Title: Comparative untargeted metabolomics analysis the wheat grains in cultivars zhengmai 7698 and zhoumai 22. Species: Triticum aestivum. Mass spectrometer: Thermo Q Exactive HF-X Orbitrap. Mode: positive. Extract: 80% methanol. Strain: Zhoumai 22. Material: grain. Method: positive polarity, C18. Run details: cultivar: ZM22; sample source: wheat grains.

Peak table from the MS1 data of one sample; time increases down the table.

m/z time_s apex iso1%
1029.2887 83 8.4e6 35
638.2117 83 7.3e6 -
867.2376 84 2.0e7 35
687.1741 84 1.1e7 29
175.1079 84 1.0e7 -
414.1608 84 8.1e6 -
192.0868 84 5.8e6 -
236.1131 84 3.8e6 -
203.1505 84 2.6e7 -
271.0813 84 2.5e7 16
342.1395 84 2.2e7 14
204.0869 84 1.7e7 -
620.2396 84 1.7e7 29
685.2377 84 1.5e7 -
118.0617 84 1.5e7 -
174.0763 84 1.4e7 -
229.0708 84 1.2e7 -
287.0797 84 1.0e7 -
196.0818 84 8.6e6 -
505.1764 84 8.5e6 -
186.0763 84 7.7e6 -
504.1924 84 7.6e6 -
255.1341 84 6.7e6 -
161.0922 84 6.2e6 -
343.1236 84 5.7e6 -
259.0814 84 5.6e6 -
178.0712 84 5.1e6 -
609.2428 84 5.1e6 -
222.0975 84 4.9e6 -
219.0976 84 4.9e6 -
251.0765 84 4.6e6 -
289.0919 85 2.8e7 15
649.2189 85 2.8e7 25
487.1657 85 2.8e7 25
187.1079 85 2.7e7 8
124.0395 85 2.5e7 -
667.2281 85 2.1e7 29
163.0601 85 1.9e7 -
220.0818 85 1.8e7 -
134.0812 85 1.8e7 -
256.0817 85 1.6e7 17
253.0708 85 1.3e7 -
143.1180 85 1.3e7 -
458.1869 85 1.2e7 27
446.1868 85 1.2e7 -
115.0393 85 1.1e7 -
509.1478 85 1.1e7 21
118.0990 85 1.1e7 -
112.0509 85 1.1e7 -
247.0814 85 9.4e6 -
223.0603 85 9.4e6 -
276.1191 85 9.3e6 -
160.0969 85 9.3e6 -
230.0961 85 8.8e6 -
307.1027 85 8.0e6 -
132.0770 85 7.6e6 -
261.1810 85 7.0e6 -
141.1022 85 5.9e6 -
305.1344 85 5.9e6 -
171.0766 85 5.6e6 -
428.1761 85 5.6e6 -
291.1300 85 5.5e6 -
193.0498 85 5.0e6 -
811.2717 85 4.8e6 -
671.2007 85 4.4e6 -
280.1029 85 4.4e6 -
232.1182 85 4.3e6 -
151.0391 85 4.2e6 -
666.2440 85 4.2e6 -
200.1396 85 4.1e6 -
974.3145 85 3.9e6 -
303.1552 85 3.8e6 -
260.1971 85 1.5e7 14
236.1495 85 1.5e7 -
111.0443 85 1.3e7 -
241.0707 85 1.2e7 -
247.1766 85 1.2e7 -
162.0761 85 1.1e7 -
200.1283 85 9.5e6 -
241.0378 85 9.1e6 -
494.1870 85 9.0e6 28
190.1440 85 7.9e6 -
142.0864 85 7.1e6 -
126.0663 85 6.4e6 -
128.0819 85 6.3e6 -
181.0495 85 6.3e6 -
150.0776 85 5.9e6 -
218.1026 85 5.5e6 -
190.1076 85 5.4e6 -
160.1081 85 5.2e6 -
211.0599 85 5.1e6 -
117.0550 85 5.0e6 -
143.0815 85 4.6e6 -
186.1062 85 4.3e6 -
347.0949 86 2.1e7 13
267.0864 86 2.0e7 19
207.0654 86 1.7e7 -
173.1399 86 1.6e7 -
179.0487 86 1.3e7 -
171.0653 86 1.1e7 -
139.0390 86 9.6e6 -
233.0590 86 9.1e6 -
245.0770 86 8.0e6 -
129.0547 86 7.7e6 -
128.0708 86 7.6e6 -
141.0547 86 7.0e6 -
252.1081 86 7.0e6 -
130.0977 86 6.1e6 -
197.0482 86 5.8e6 -
294.1183 86 5.3e6 -
290.2187 86 5.2e6 -
159.0654 86 4.6e6 -
173.0922 86 4.5e6 -
141.0182 86 4.3e6 -
147.0896 86 4.3e6 -
290.0804 86 4.2e6 -
249.0764 86 4.0e6 -
695.1787 86 3.8e6 -
812.2596 86 1.3e7 38
284.0990 86 1.2e7 -
170.0813 86 1.1e7 -
261.0371 86 7.8e6 -
290.1348 86 7.7e6 -
291.0643 86 6.6e6 -
125.1076 86 6.1e6 -
231.0654 86 4.3e6 -
126.0552 86 3.8e6 -
649.1943 87 1.3e7 31
137.0458 87 1.2e7 -
442.1918 87 7.6e6 -
177.0548 87 7.4e6 -
153.0547 87 5.5e6 -
160.0605 87 3.8e6 -
644.2396 87 2.1e7 36
262.1286 87 1.9e7 12
280.1391 87 1.3e7 -
251.0698 87 1.2e7 30
188.0919 87 9.5e6 -
684.2555 87 9.2e6 -
125.0235 87 7.6e6 -
784.3080 87 6.8e6 39
174.1603 87 6.7e6 -
744.2923 87 6.2e6 -
172.0605 87 5.4e6 -
274.0922 87 4.5e6 -
1013.3170 87 4.0e6 -
1026.3716 87 3.8e6 -
374.1082 88 1.7e7 16
319.2592 88 6.5e6 -
153.0408 88 5.4e6 -
113.0236 88 5.3e6 -
146.1176 89 1.2e7 -
129.0183 89 8.0e6 -
139.0026 89 6.8e6 -
143.0340 89 6.5e6 -
1028.3185 89 4.7e6 -
1062.2574 90 7.3e6 50
784.2210 90 5.0e6 65
720.1408 90 4.7e6 -
776.2345 91 1.3e7 52
605.1765 91 1.0e7 48
900.2041 91 8.2e6 43
533.1556 91 7.7e6 41
851.2640 91 7.2e6 35
738.1514 91 5.4e6 40
785.2209 91 5.2e6 50
1031.3290 91 4.6e6 -
703.1942 91 4.1e6 57
622.1688 91 4.0e6 50
150.0584 92 2.9e7 -
614.1828 92 1.3e7 45
695.2083 92 1.1e7 52
452.1100 92 8.0e6 36
427.0761 92 7.3e6 -
294.0034 92 6.1e6 -
516.1615 92 4.5e6 66
857.2613 92 4.3e6 -
686.2502 92 2.3e7 30
362.0970 92 2.3e7 26
118.0767 92 6.7e6 -
654.2276 92 5.2e6 -
532.1362 92 5.1e6 53
123.0443 93 2.7e7 8
165.0548 93 2.4e7 10
119.0494 93 9.9e6 -
147.0441 93 8.0e6 -
451.1097 93 7.1e6 33
191.0390 93 6.0e6 -
533.1361 93 4.5e6 63
435.1347 93 6.7e6 -
200.0444 93 5.0e6 -
133.0319 94 1.1e7 -
558.0878 95 1.8e7 -
272.5671 95 6.3e6 -
233.9823 95 4.6e6 -
277.0009 96 3.8e6 -
353.0918 96 9.0e6 -
306.0034 96 7.3e6 -
157.0108 100 2.1e7 4
258.0498 100 7.9e6 -
219.9667 100 4.1e6 -
233.9459 102 8.6e6 -
321.9620 102 7.1e6 -
218.9815 102 6.6e6 -
277.9721 102 4.9e6 -
306.9974 102 3.9e6 -
234.9540 102 4.5e6 -
305.0845 103 3.9e6 -
272.0653 103 3.0e7 5
559.0926 103 6.9e6 20
150.0775 103 3.9e6 -
281.0518 104 4.2e6 -
280.0515 105 5.5e6 22
264.0767 106 4.8e6 -
155.0704 111 6.7e6 10
130.0864 112 2.8e7 7
353.0917 112 1.5e7 27
684.2559 112 5.4e6 31
361.0780 112 4.4e6 32
705.1843 112 4.2e6 24
118.0813 112 3.9e6 -
147.0958 114 2.2e7 -
147.0895 114 4.3e6 -
128.0820 115 6.5e6 -
130.0976 115 9.4e6 -
303.1552 116 4.0e6 -
116.9862 116 6.8e6 -
140.0682 117 1.6e7 7
123.0555 117 1.0e7 8
112.0509 119 3.8e6 -
280.1392 120 8.8e6 13
179.0487 120 8.5e6 -
330.0731 120 8.5e6 11
233.0592 120 7.1e6 9
291.0644 120 4.9e6 -
262.1287 121 1.1e7 12
259.0791 121 4.1e6 -
116.9862 122 7.0e6 -
143.1180 122 7.3e6 -
200.1284 123 8.9e6 9
251.0698 126 1.0e7 10
133.0319 128 1.7e7 -
137.0459 128 5.4e6 -
344.0913 129 3.9e6 -
146.1176 131 1.3e7 8
118.0895 131 4.8e6 -
256.1294 132 5.5e6 12
139.0027 133 1.7e7 7
210.0611 133 1.6e7 10
129.0184 133 1.6e7 5
291.9514 133 1.5e7 -
188.0920 133 7.8e6 9
276.9871 133 6.3e6 -
147.0289 133 5.8e6 -
277.9722 133 5.8e6 -
437.9729 134 1.1e7 32
393.9832 134 8.6e6 14
294.9597 134 4.8e6 -
228.0845 134 4.6e6 18
212.0080 134 4.4e6 15
111.0080 134 5.8e6 -
292.9598 134 5.5e6 -
290.1348 137 5.0e6 14
182.1154 138 1.3e7 8
170.0813 142 2.4e7 9
152.0707 143 7.7e6 10
153.0408 143 4.1e6 -
154.0474 144 6.8e6 -
132.9584 145 1.6e7 -
160.1083 145 4.8e6 -
149.9611 147 2.2e7 -
245.0770 147 4.1e6 12
113.0349 147 2.3e7 5
267.0590 148 9.9e6 10
149.9611 150 2.3e7 -
307.0834 154 1.4e7 25
149.9611 155 2.3e7 -
115.0393 155 4.0e6 -
173.1399 156 2.3e7 7
136.0619 159 1.9e7 -
115.0393 159 4.3e6 -
115.0392 161 4.8e6 -
149.9611 162 2.7e7 -
115.0392 164 5.0e6 -
140.0682 165 1.5e7 -
136.0619 165 2.4e7 -
115.0393 166 5.4e6 -
194.0427 166 3.8e6 -
142.0500 167 6.8e6 8
188.0556 168 5.9e6 7
170.0451 168 5.3e6 -
210.0376 168 5.0e6 -
136.0618 170 2.7e7 -
149.9611 171 2.7e7 -
132.9584 171 1.6e7 -
119.0494 172 6.5e6 -
136.0618 173 2.6e7 -
136.0757 173 2.4e7 9
147.0441 173 5.4e6 10
165.0548 173 1.6e7 10
189.9925 174 2.7e7 5
181.9874 174 2.3e7 3
167.9717 174 1.7e7 -
150.9689 174 1.5e7 -
196.0032 174 1.4e7 5
192.0082 174 1.1e7 -
118.9429 174 9.3e6 -
177.9563 174 8.9e6 -
175.9769 174 8.3e6 -
227.9385 174 8.2e6 -
136.9533 174 7.9e6 -
135.9454 174 6.7e6 -
158.9740 174 6.6e6 -
176.9847 174 6.5e6 -
161.9814 174 6.0e6 -
104.9637 174 5.9e6 -
130.9791 174 5.8e6 -
241.9542 174 5.2e6 -
153.9924 174 4.6e6 -
208.0031 174 4.3e6 -
139.9767 174 4.2e6 -
308.8997 174 4.2e6 13
131.9506 174 3.9e6 -
135.9818 174 3.9e6 -
191.9722 175 8.3e6 -
152.9693 175 6.1e6 -
132.9584 178 1.5e7 -
140.0682 179 1.6e7 -
132.9584 186 1.5e7 -
149.9610 188 2.2e7 -
136.0618 189 2.8e7 -
140.0682 189 1.3e7 -
149.9611 193 2.1e7 -
211.1055 193 4.0e6 -
149.9611 196 2.1e7 -
149.9611 200 2.1e7 -
205.1338 201 1.5e7 -
319.1163 205 6.3e6 14
133.1053 206 1.5e7 3
149.9611 208 2.1e7 -
269.1076 209 1.6e7 10
290.0861 211 5.1e6 11
149.9610 217 2.1e7 -
132.9584 217 1.4e7 -
149.9611 221 2.1e7 -
171.0265 221 5.4e6 -
132.9584 222 1.4e7 -
140.0682 222 1.1e7 -
273.0946 227 6.5e6 -
132.9584 227 1.3e7 -
276.1443 235 5.3e6 15
294.1548 236 4.3e6 -
149.9611 239 2.2e7 -
152.0567 239 1.6e7 -
132.9584 239 1.4e7 -
423.1474 242 4.2e6 19
149.9611 242 2.2e7 -
136.0618 242 1.7e7 -
132.9584 242 1.4e7 -
252.1093 243 1.3e7 11
152.0568 245 2.5e7 5
144.9976 246 4.9e6 -
137.0458 246 4.6e6 -
284.0991 246 1.0e7 12
306.0810 246 5.5e6 11
149.9611 248 2.2e7 -
149.9611 252 2.1e7 -
123.0442 258 1.0e7 -
149.9611 259 2.1e7 -
102.9707 263 4.1e6 -
116.9862 269 8.1e6 -
159.0133 269 7.0e6 -
152.0568 270 1.4e7 -
199.0604 270 1.3e7 -
160.0758 272 1.0e7 11
116.9862 275 1.3e7 -
132.9584 275 1.7e7 -
160.1082 275 3.8e6 -
268.1042 276 8.6e6 10
306.0600 276 4.4e6 12
290.0860 277 2.0e7 10
143.0340 277 3.9e6 -
160.1333 278 4.3e6 -
144.0656 279 7.5e6 7
243.0502 280 5.2e6 11
614.2294 280 3.8e6 25
619.1846 281 1.5e7 27
168.0632 281 1.0e7 7
128.0708 281 4.1e6 -
173.0290 281 8.1e6 -
191.1181 281 5.5e6 13
399.1263 282 9.3e6 16
166.9850 282 7.9e6 -
299.1103 282 6.4e6 14
434.1654 282 7.0e6 21
116.9861 283 2.1e7 -
194.1178 283 1.6e7 12
190.0500 283 9.1e6 10
196.1310 283 6.6e6 9
123.0806 283 5.8e6 8
